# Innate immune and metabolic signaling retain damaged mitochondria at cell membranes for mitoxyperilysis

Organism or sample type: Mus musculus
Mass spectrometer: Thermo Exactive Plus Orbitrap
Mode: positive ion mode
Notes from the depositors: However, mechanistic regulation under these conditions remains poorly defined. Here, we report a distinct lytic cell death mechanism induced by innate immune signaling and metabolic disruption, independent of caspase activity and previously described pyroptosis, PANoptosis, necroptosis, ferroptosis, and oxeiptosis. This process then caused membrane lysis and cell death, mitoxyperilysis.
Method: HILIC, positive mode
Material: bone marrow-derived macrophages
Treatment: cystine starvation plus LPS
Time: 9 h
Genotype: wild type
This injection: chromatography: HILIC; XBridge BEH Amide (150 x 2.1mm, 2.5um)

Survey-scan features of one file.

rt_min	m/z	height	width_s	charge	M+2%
19.37	351.9202	2.0e5	39	-	-
19.37	607.9997	2.0e5	25	-	-
19.37	244.8700	2.0e5	25	-	-
19.37	853.5043	2.0e5	16	-	-
19.37	556.9596	2.0e5	23	-	-
19.37	247.8821	1.9e5	58	-	-
19.37	566.9975	1.8e5	21	-	-
19.41	535.9838	2.6e6	32	1	-
19.41	248.1597	9.5e5	16	-	-
19.41	200.0056	7.4e5	39	-	-
19.41	284.9713	6.9e5	80	-	-
19.41	863.9928	6.4e5	21	1	-
19.41	270.1415	5.9e5	18	-	-
19.41	374.1263	5.5e5	14	-	-
19.41	456.1294	4.7e5	11	-	-
19.41	292.1234	4.6e5	11	-	-
19.41	730.5009	4.2e5	18	-	-
19.41	431.9151	3.6e5	34	-	-
19.41	538.1333	2.8e5	11	-	-
19.41	265.9298	2.6e5	30	-	-
19.41	311.1429	2.6e5	11	-	-
19.41	595.9209	2.4e5	30	-	-
19.41	347.9329	2.4e5	27	-	-
19.41	689.4575	2.2e5	32	-	-
19.41	306.8698	1.8e5	44	-	-
19.45	221.9873	1.3e6	37	-	-
19.45	374.9616	5.6e5	78	-	-
19.45	386.0460	4.0e5	67	-	-
19.45	408.0281	3.5e5	50	-	-
19.45	164.9203	3.4e5	50	-	-
19.45	284.8881	3.4e5	46	-	-
19.45	511.9393	2.1e5	18	-	-
19.45	230.8533	2.1e5	18	-	-
19.45	730.4597	1.9e5	25	-	-
19.48	679.1019	2.7e6	12	1	-
19.48	701.0840	1.9e6	12	1	-
19.48	723.0664	1.3e6	12	-	-
19.48	278.9530	7.9e5	41	-	-
19.48	805.0689	7.7e5	9	-	-
19.48	370.9721	3.3e5	32	-	-
